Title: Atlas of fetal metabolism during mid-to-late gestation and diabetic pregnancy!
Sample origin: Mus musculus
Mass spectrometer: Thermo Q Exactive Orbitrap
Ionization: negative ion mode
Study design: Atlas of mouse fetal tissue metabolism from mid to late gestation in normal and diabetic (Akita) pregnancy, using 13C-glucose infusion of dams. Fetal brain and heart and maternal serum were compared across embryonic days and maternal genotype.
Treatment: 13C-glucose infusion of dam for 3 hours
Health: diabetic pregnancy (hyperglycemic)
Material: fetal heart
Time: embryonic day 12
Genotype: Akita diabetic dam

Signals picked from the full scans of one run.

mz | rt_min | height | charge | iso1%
739.2572 | 15.84 | 6.2e4 | 2 | 76
655.2869 | 15.84 | 6.0e4 | - | -
580.3110 | 15.84 | 5.6e4 | 2 | 85
633.2929 | 15.84 | 5.5e4 | - | -
560.3152 | 15.84 | 5.4e4 | 2 | 61
754.4146 | 15.84 | 5.0e4 | - | -
789.7362 | 15.84 | 4.2e4 | - | -
683.7719 | 15.84 | 4.1e4 | - | -
792.2408 | 15.84 | 3.9e4 | - | -
737.4178 | 15.84 | 3.6e4 | - | -
213.0776 | 15.84 | 2.1e4 | - | -
243.9801 | 15.84 | 1.8e4 | - | -
526.8269 | 15.89 | 1.6e5 | - | -
314.8995 | 15.89 | 1.4e5 | - | -
100.9800 | 15.89 | 1.3e5 | - | -
666.2794 | 15.89 | 7.4e4 | 2 | 72
160.9636 | 15.89 | 5.2e4 | - | -
643.7959 | 15.89 | 4.7e4 | - | -
99.0050 | 15.89 | 4.6e4 | - | -
970.6781 | 15.89 | 4.3e4 | - | -
295.4049 | 15.89 | 4.3e4 | - | -
399.8832 | 15.89 | 4.2e4 | - | -
303.9089 | 15.89 | 4.1e4 | - | -
449.8601 | 15.89 | 3.8e4 | - | -
782.0747 | 15.89 | 3.3e4 | - | -
810.7279 | 15.89 | 3.1e4 | - | -
400.8400 | 15.89 | 2.9e4 | - | -
182.9968 | 15.89 | 2.8e4 | - | -
205.1591 | 15.89 | 2.7e4 | - | -
378.8854 | 15.95 | 2.6e5 | - | -
100.9946 | 15.95 | 2.2e5 | - | -
484.8495 | 15.95 | 2.2e5 | - | -
122.9811 | 15.95 | 2.1e5 | - | -
100.9874 | 15.95 | 2.0e5 | - | -
200.9564 | 15.95 | 1.4e5 | - | -
188.9658 | 15.95 | 1.3e5 | - | -
188.9312 | 15.95 | 1.3e5 | - | -
100.9572 | 15.95 | 1.0e5 | - | -
122.9498 | 15.95 | 1.0e5 | - | -
100.9906 | 15.95 | 9.4e4 | - | -
122.9733 | 15.95 | 9.1e4 | - | -
228.9679 | 15.95 | 8.8e4 | - | -
359.8910 | 15.95 | 7.9e4 | - | -
122.9301 | 15.95 | 7.6e4 | - | -
779.7285 | 15.95 | 7.4e4 | - | -
84.9893 | 15.95 | 6.6e4 | - | -
140.9723 | 15.95 | 6.1e4 | - | -
140.9325 | 15.95 | 5.3e4 | - | -
206.9806 | 15.95 | 5.1e4 | - | -
166.9795 | 15.95 | 5.0e4 | - | -
122.9556 | 15.95 | 4.9e4 | - | -
250.9394 | 15.95 | 4.6e4 | - | -
115.0000 | 15.95 | 4.6e4 | - | -
188.9738 | 15.95 | 4.4e4 | - | -
91.2438 | 15.95 | 4.0e4 | - | -
184.9001 | 15.95 | 3.0e4 | - | -
246.9419 | 16.00 | 2.9e5 | - | -
253.9266 | 16.00 | 2.3e5 | - | -
147.9616 | 16.00 | 2.1e5 | - | -
673.7639 | 16.00 | 1.9e5 | - | -
100.9972 | 16.00 | 1.9e5 | - | -
356.9035 | 16.00 | 1.8e5 | - | -
734.7338 | 16.00 | 1.8e5 | - | -
165.9722 | 16.00 | 1.8e5 | - | -
620.7821 | 16.00 | 1.8e5 | - | -
726.7470 | 16.00 | 1.8e5 | - | -
182.9876 | 16.00 | 1.6e5 | - | -
567.8003 | 16.00 | 1.6e5 | - | -
640.7779 | 16.00 | 1.6e5 | - | -
693.7600 | 16.00 | 1.5e5 | - | -
343.8958 | 16.00 | 1.5e5 | - | -
587.7956 | 16.00 | 1.5e5 | - | -
946.6620 | 16.00 | 1.4e5 | - | -
293.9193 | 16.00 | 1.4e5 | - | -
746.7453 | 16.00 | 1.3e5 | 1 | 20
461.8365 | 16.00 | 1.1e5 | - | -
799.7250 | 16.00 | 1.1e5 | - | -
164.9770 | 16.00 | 9.4e4 | - | -
134.9843 | 16.00 | 9.4e4 | - | -
440.8850 | 16.00 | 9.3e4 | - | -
168.9719 | 16.00 | 9.0e4 | - | -
204.9697 | 16.00 | 8.7e4 | - | -
852.7121 | 16.00 | 8.4e4 | - | -
100.9698 | 16.00 | 8.3e4 | - | -
124.0003 | 16.00 | 8.0e4 | - | -
662.7719 | 16.00 | 8.0e4 | - | -
81.9897 | 16.00 | 7.5e4 | - | -
190.9540 | 16.00 | 7.4e4 | - | -
832.7114 | 16.00 | 6.8e4 | - | -
163.9930 | 16.00 | 6.6e4 | - | -
256.9263 | 16.00 | 6.3e4 | - | -
938.6753 | 16.00 | 6.2e4 | - | -
183.9830 | 16.00 | 5.9e4 | - | -
885.6925 | 16.00 | 5.8e4 | - | -
143.0313 | 16.00 | 5.7e4 | - | -
270.9422 | 16.00 | 5.6e4 | - | -
131.9666 | 16.00 | 5.4e4 | - | -
158.9875 | 16.00 | 4.9e4 | - | -
182.9787 | 16.00 | 2.8e4 | - | -
628.7692 | 16.06 | 2.9e5 | - | -
100.0003 | 16.06 | 2.7e5 | - | -
840.6975 | 16.06 | 2.4e5 | - | -
82.9733 | 16.06 | 2.2e5 | - | -
100.9878 | 16.06 | 1.9e5 | - | -
122.9710 | 16.06 | 1.7e5 | - | -
500.8234 | 16.06 | 1.6e5 | - | -
562.7974 | 16.06 | 1.6e5 | - | -
122.9702 | 16.06 | 1.4e5 | - | -
188.9115 | 16.06 | 1.3e5 | - | -
188.9681 | 16.06 | 1.2e5 | - | -
188.9455 | 16.06 | 1.2e5 | - | -
122.9577 | 16.06 | 9.9e4 | - | -
100.9769 | 16.06 | 8.2e4 | - | -
150.9612 | 16.06 | 8.2e4 | - | -
182.9552 | 16.06 | 7.8e4 | - | -
101.0119 | 16.06 | 7.0e4 | - | -
183.0240 | 16.06 | 6.8e4 | - | -
188.9198 | 16.06 | 6.7e4 | - | -
123.0029 | 16.06 | 6.7e4 | - | -
184.9755 | 16.06 | 5.8e4 | - | -
99.0414 | 16.06 | 4.9e4 | - | -
178.9745 | 16.06 | 3.9e4 | - | -
144.9937 | 16.06 | 3.8e4 | - | -
328.8875 | 16.12 | 1.8e5 | - | -
363.8593 | 16.12 | 1.8e5 | - | -
372.8774 | 16.12 | 1.6e5 | - | -
644.7433 | 16.12 | 1.5e5 | - | -
253.9058 | 16.12 | 1.3e5 | - | -
394.8593 | 16.12 | 1.3e5 | - | -
352.8671 | 16.12 | 1.1e5 | - | -
293.8984 | 16.12 | 1.1e5 | - | -
140.9947 | 16.12 | 6.5e4 | - | -
359.8700 | 16.12 | 6.2e4 | - | -
290.8932 | 16.12 | 5.2e4 | - | -
184.9886 | 16.12 | 2.9e4 | - | -
178.9330 | 16.17 | 2.7e5 | - | -
472.8073 | 16.17 | 2.6e5 | - | -
538.7789 | 16.17 | 2.3e5 | - | -
516.7969 | 16.17 | 1.4e5 | - | -
410.8334 | 16.17 | 1.4e5 | - | -
371.8459 | 16.17 | 1.2e5 | - | -
660.7175 | 16.17 | 1.2e5 | - | -
266.9135 | 16.17 | 1.2e5 | - | -
368.8410 | 16.17 | 1.2e5 | - | -
434.8130 | 16.17 | 1.0e5 | - | -
138.9217 | 16.17 | 9.3e4 | - | -
163.9356 | 16.17 | 7.5e4 | - | -
594.7454 | 16.17 | 7.2e4 | - | -
782.6563 | 16.17 | 6.7e4 | - | -
212.9572 | 16.17 | 6.6e4 | - | -
269.9007 | 16.17 | 6.4e4 | - | -
474.8051 | 16.17 | 6.0e4 | - | -
138.9490 | 16.17 | 2.4e4 | - | -
161.9563 | 16.23 | 2.4e5 | - | -
554.7527 | 16.23 | 1.9e5 | - | -
488.7814 | 16.23 | 1.9e5 | - | -
570.7267 | 16.23 | 1.8e5 | - | -
244.9310 | 16.23 | 1.7e5 | - | -
388.8513 | 16.23 | 1.5e5 | - | -
158.9490 | 16.23 | 1.5e5 | - | -
532.7711 | 16.23 | 1.5e5 | - | -
450.7870 | 16.23 | 1.3e5 | - | -
440.8016 | 16.23 | 1.3e5 | - | -
344.8615 | 16.23 | 1.1e5 | - | -
676.6919 | 16.23 | 1.0e5 | - | -
798.6305 | 16.23 | 6.9e4 | - | -
101.0107 | 16.23 | 6.8e4 | - | -
309.8721 | 16.23 | 6.4e4 | - | -
406.8229 | 16.23 | 6.2e4 | - | -
366.8688 | 16.23 | 6.0e4 | - | -
490.7793 | 16.23 | 6.0e4 | - | -
654.7089 | 16.23 | 5.5e4 | - | -
204.8818 | 16.23 | 5.4e4 | - | -
203.9283 | 16.23 | 5.0e4 | - | -
610.7190 | 16.23 | 5.0e4 | - | -
375.8440 | 16.23 | 4.8e4 | - | -
72.9611 | 16.23 | 4.2e4 | - | -
920.5668 | 16.23 | 4.0e4 | - | -
160.9248 | 16.23 | 3.8e4 | - | -
116.9652 | 16.23 | 3.8e4 | - | -
238.8971 | 16.29 | 2.6e5 | - | -
404.8251 | 16.29 | 2.4e5 | - | -
116.9721 | 16.29 | 2.3e5 | - | -
426.8071 | 16.29 | 1.6e5 | - | -
548.7453 | 16.29 | 1.5e5 | - | -
504.7555 | 16.29 | 1.3e5 | - | -
269.8798 | 16.29 | 1.2e5 | - | -
116.9433 | 16.29 | 1.2e5 | - | -
466.7607 | 16.29 | 1.1e5 | - | -
384.8153 | 16.29 | 1.1e5 | - | -
138.9582 | 16.29 | 1.0e5 | - | -
138.9347 | 16.29 | 9.1e4 | - | -
360.8356 | 16.29 | 8.3e4 | - | -
116.9916 | 16.29 | 8.1e4 | - | -
692.6652 | 16.29 | 7.7e4 | - | -
116.9406 | 16.29 | 7.3e4 | - | -
138.9357 | 16.29 | 7.2e4 | - | -
456.7759 | 16.29 | 7.0e4 | - | -
204.9454 | 16.29 | 6.9e4 | - | -
814.6034 | 16.29 | 6.8e4 | - | -
160.9412 | 16.29 | 6.6e4 | - | -
526.7628 | 16.29 | 5.9e4 | - | -
159.0053 | 16.29 | 5.9e4 | - | -
626.6928 | 16.29 | 5.7e4 | - | -
224.8827 | 16.29 | 5.3e4 | - | -
488.8074 | 16.29 | 5.2e4 | - | -
506.7528 | 16.29 | 4.9e4 | - | -
180.9510 | 16.29 | 4.6e4 | - | -
224.9213 | 16.29 | 4.4e4 | - | -
509.7578 | 16.29 | 4.2e4 | - | -
116.9502 | 16.29 | 4.1e4 | - | -
936.5415 | 16.29 | 3.6e4 | - | -
517.7444 | 16.29 | 3.5e4 | - | -
240.8953 | 16.29 | 3.4e4 | - | -
428.8051 | 16.29 | 3.4e4 | - | -
181.9463 | 16.29 | 2.8e4 | - | -
938.5409 | 16.29 | 2.8e4 | - | -
537.7534 | 16.29 | 2.8e4 | - | -
198.9617 | 16.29 | 2.7e4 | - | -
292.8273 | 16.34 | 2.6e5 | - | -
420.7992 | 16.34 | 2.5e5 | - | -
254.8713 | 16.34 | 2.1e5 | - | -
322.8406 | 16.34 | 1.8e5 | - | -
442.7812 | 16.34 | 1.7e5 | - | -
564.7190 | 16.34 | 1.6e5 | - | -
338.8147 | 16.34 | 1.5e5 | - | -
218.9132 | 16.34 | 1.4e5 | - | -
360.7968 | 16.34 | 1.3e5 | - | -
115.9743 | 16.34 | 1.2e5 | - | -
586.7008 | 16.34 | 1.1e5 | - | -
203.9074 | 16.34 | 1.1e5 | - | -
458.7553 | 16.34 | 1.0e5 | - | -
382.8432 | 16.34 | 1.0e5 | - | -
602.6745 | 16.34 | 9.6e4 | - | -
285.8535 | 16.34 | 9.1e4 | - | -
177.9304 | 16.34 | 9.1e4 | - | -
374.7726 | 16.34 | 8.5e4 | - | -
482.7346 | 16.34 | 8.4e4 | - | -
400.7893 | 16.34 | 8.3e4 | - | -
138.9461 | 16.34 | 8.2e4 | - | -
262.9034 | 16.34 | 7.9e4 | - | -
520.7289 | 16.34 | 7.7e4 | - | -
504.7810 | 16.34 | 7.7e4 | - | -
300.8591 | 16.34 | 7.4e4 | - | -
182.9910 | 16.34 | 7.3e4 | - | -
422.7972 | 16.34 | 7.1e4 | - | -
242.8946 | 16.34 | 6.8e4 | - | -
284.8853 | 16.34 | 6.8e4 | - | -
72.9750 | 16.34 | 6.7e4 | - | -
294.8252 | 16.34 | 6.7e4 | - | -
100.9633 | 16.34 | 6.2e4 | - | -
708.6386 | 16.34 | 6.2e4 | - | -
542.7367 | 16.34 | 5.8e4 | - | -
444.7789 | 16.34 | 5.4e4 | - | -
98.9473 | 16.34 | 5.4e4 | - | -
566.7171 | 16.34 | 5.1e4 | - | -
648.7014 | 16.34 | 4.9e4 | - | -
174.9230 | 16.34 | 4.7e4 | - | -
72.9705 | 16.34 | 4.4e4 | - | -
460.7532 | 16.34 | 4.2e4 | - | -
240.8568 | 16.34 | 4.2e4 | - | -
702.6307 | 16.34 | 3.8e4 | - | -
325.8460 | 16.34 | 3.7e4 | - | -
256.8694 | 16.34 | 3.5e4 | - | -
182.9964 | 16.34 | 3.5e4 | - | -
119.0004 | 16.34 | 3.4e4 | - | -
159.9642 | 16.34 | 3.3e4 | - | -
536.7030 | 16.34 | 3.1e4 | - | -
848.5482 | 16.34 | 2.9e4 | - | -
360.8612 | 16.34 | 2.9e4 | - | -
650.6995 | 16.34 | 2.8e4 | - | -
647.6693 | 16.34 | 2.8e4 | - | -
832.5751 | 16.34 | 2.8e4 | - | -
914.5597 | 16.34 | 2.5e4 | - | -
732.6544 | 16.34 | 2.4e4 | - | -
114.9789 | 16.34 | 2.3e4 | - | -
553.7274 | 16.34 | 1.9e4 | - | -
480.7366 | 16.40 | 2.4e5 | - | -
116.9442 | 16.40 | 2.2e5 | - | -
116.9732 | 16.40 | 1.8e5 | - | -
116.9544 | 16.40 | 1.7e5 | - | -
414.7651 | 16.40 | 1.3e5 | - | -
141.9724 | 16.40 | 1.1e5 | - | -
97.9825 | 16.40 | 1.1e5 | - | -
134.9689 | 16.40 | 9.5e4 | - | -
496.7105 | 16.40 | 9.0e4 | - | -
436.7728 | 16.40 | 8.8e4 | - | -
580.6924 | 16.40 | 8.6e4 | - | -
182.9370 | 16.40 | 8.5e4 | - | -
182.9552 | 16.40 | 8.1e4 | - | -
138.9233 | 16.40 | 7.8e4 | - | -
398.8171 | 16.40 | 7.4e4 | - | -
116.9759 | 16.40 | 7.0e4 | - | -
72.9616 | 16.40 | 6.7e4 | - | -
160.9268 | 16.40 | 6.6e4 | - | -
520.7552 | 16.40 | 6.6e4 | - | -
588.6990 | 16.40 | 5.5e4 | - | -
160.9719 | 16.40 | 5.2e4 | - | -
72.9757 | 16.40 | 5.1e4 | - | -
220.8521 | 16.40 | 4.7e4 | - | -
416.7631 | 16.40 | 4.3e4 | - | -
664.6752 | 16.40 | 4.3e4 | - | -
376.8094 | 16.40 | 4.1e4 | - | -
582.6910 | 16.40 | 4.1e4 | - | -
194.9069 | 16.40 | 4.1e4 | - | -
97.9636 | 16.40 | 3.8e4 | - | -
618.6483 | 16.40 | 3.4e4 | - | -
952.5144 | 16.40 | 3.2e4 | - | -
642.6932 | 16.40 | 3.2e4 | - | -
558.7108 | 16.40 | 3.1e4 | - | -
604.6728 | 16.40 | 3.1e4 | - | -
161.0028 | 16.40 | 2.8e4 | - | -
472.7497 | 16.40 | 2.6e4 | - | -
710.6373 | 16.40 | 2.6e4 | - | -
184.9517 | 16.40 | 2.5e4 | - | -
196.9250 | 16.40 | 2.1e4 | - | -
146.9850 | 16.46 | 1.5e5 | - | -
106.9925 | 16.46 | 1.4e5 | - | -
125.0031 | 16.46 | 1.2e5 | - | -
846.5501 | 16.46 | 4.6e4 | - | -
194.9481 | 16.46 | 3.9e4 | - | -
688.6555 | 16.46 | 3.3e4 | - | -
116.9676 | 16.46 | 3.3e4 | - | -
503.7501 | 16.46 | 3.0e4 | - | -
202.9173 | 16.46 | 2.9e4 | - | -
726.6111 | 16.46 | 2.8e4 | - | -
150.9824 | 16.46 | 2.1e4 | - | -
545.7407 | 16.46 | 2.1e4 | - | -
830.5764 | 16.52 | 5.3e4 | - | -
670.6834 | 16.52 | 5.2e4 | - | -
85.0105 | 16.52 | 3.9e4 | - | -
578.7717 | 16.58 | 2.9e4 | - | -
474.8051 | 16.58 | 2.2e4 | - | -
638.7351 | 16.58 | 1.8e4 | - | -
610.7448 | 16.58 | 1.5e4 | - | -
400.8673 | 16.63 | 4.1e4 | - | -
424.8281 | 16.63 | 4.1e4 | - | -
493.7838 | 16.63 | 2.7e4 | - | -
522.8051 | 16.63 | 2.7e4 | - | -
371.8461 | 16.63 | 2.2e4 | - | -
485.7977 | 16.63 | 2.1e4 | - | -
510.7569 | 16.63 | 2.1e4 | - | -
754.6652 | 16.63 | 2.1e4 | - | -
954.5123 | 16.63 | 1.4e4 | - | -
792.6204 | 16.69 | 2.8e4 | - | -
387.8199 | 16.69 | 2.7e4 | - | -
441.8014 | 16.69 | 2.1e4 | - | -
352.8676 | 16.69 | 1.5e4 | - | -
612.7165 | 16.75 | 2.5e4 | - | -
437.7945 | 16.75 | 1.5e4 | - | -
404.8405 | 16.81 | 2.0e4 | - | -
606.7094 | 16.81 | 1.6e4 | - | -
544.7349 | 16.81 | 1.3e4 | - | -
666.6728 | 16.81 | 1.3e4 | - | -
235.1208 | 16.87 | 1.8e4 | - | -
468.7597 | 16.87 | 1.5e4 | - | -
560.7090 | 16.87 | 1.4e4 | - | -
506.7791 | 16.87 | 1.3e4 | - | -
496.7107 | 16.92 | 8.2e4 | - | -
338.8148 | 16.92 | 6.7e4 | - | -
182.9551 | 16.92 | 6.6e4 | - | -
558.7114 | 16.92 | 3.4e4 | - | -
498.7090 | 16.92 | 3.4e4 | - | -
474.7300 | 16.92 | 3.1e4 | - | -
596.6677 | 16.92 | 3.0e4 | - | -
376.7707 | 16.92 | 3.0e4 | - | -
680.6485 | 16.92 | 2.6e4 | - | -
620.7111 | 16.92 | 2.3e4 | - | -
430.7389 | 16.92 | 2.1e4 | - | -
658.6672 | 16.92 | 2.1e4 | - | -
740.5865 | 16.92 | 1.8e4 | - | -
704.6288 | 16.92 | 1.6e4 | - | -
359.8027 | 16.92 | 1.6e4 | - | -
644.6916 | 16.92 | 1.4e4 | - | -
99.0051 | 16.92 | 1.2e4 | - | -
392.7850 | 16.92 | 1.1e4 | - | -
292.8275 | 16.98 | 1.3e5 | - | -
436.7736 | 16.98 | 1.0e5 | - | -
374.7730 | 16.98 | 8.2e4 | - | -
156.9073 | 16.98 | 4.6e4 | - | -
294.8255 | 16.98 | 4.0e4 | - | -
536.7291 | 16.98 | 2.6e4 | - | -
340.8294 | 16.98 | 2.3e4 | - | -
160.9089 | 16.98 | 2.2e4 | - | -
117.9535 | 16.98 | 2.1e4 | - | -
134.9243 | 16.98 | 2.0e4 | - | -
182.9799 | 16.98 | 1.7e4 | - | -
522.7529 | 16.98 | 1.6e4 | - | -
98.9473 | 16.98 | 1.5e4 | - | -
512.7347 | 16.98 | 1.4e4 | - | -
272.8376 | 16.98 | 1.3e4 | - | -
277.8569 | 16.98 | 1.0e4 | - | -
232.9046 | 17.04 | 4.1e4 | - | -
498.7366 | 17.04 | 2.0e4 | - | -
314.8508 | 17.04 | 1.9e4 | - | -
502.7606 | 17.04 | 1.7e4 | - | -
380.8220 | 17.10 | 2.4e4 | - | -
482.7632 | 17.10 | 2.0e4 | - | -
118.0497 | 17.10 | 1.9e4 | - | -
190.8910 | 17.10 | 1.7e4 | - | -
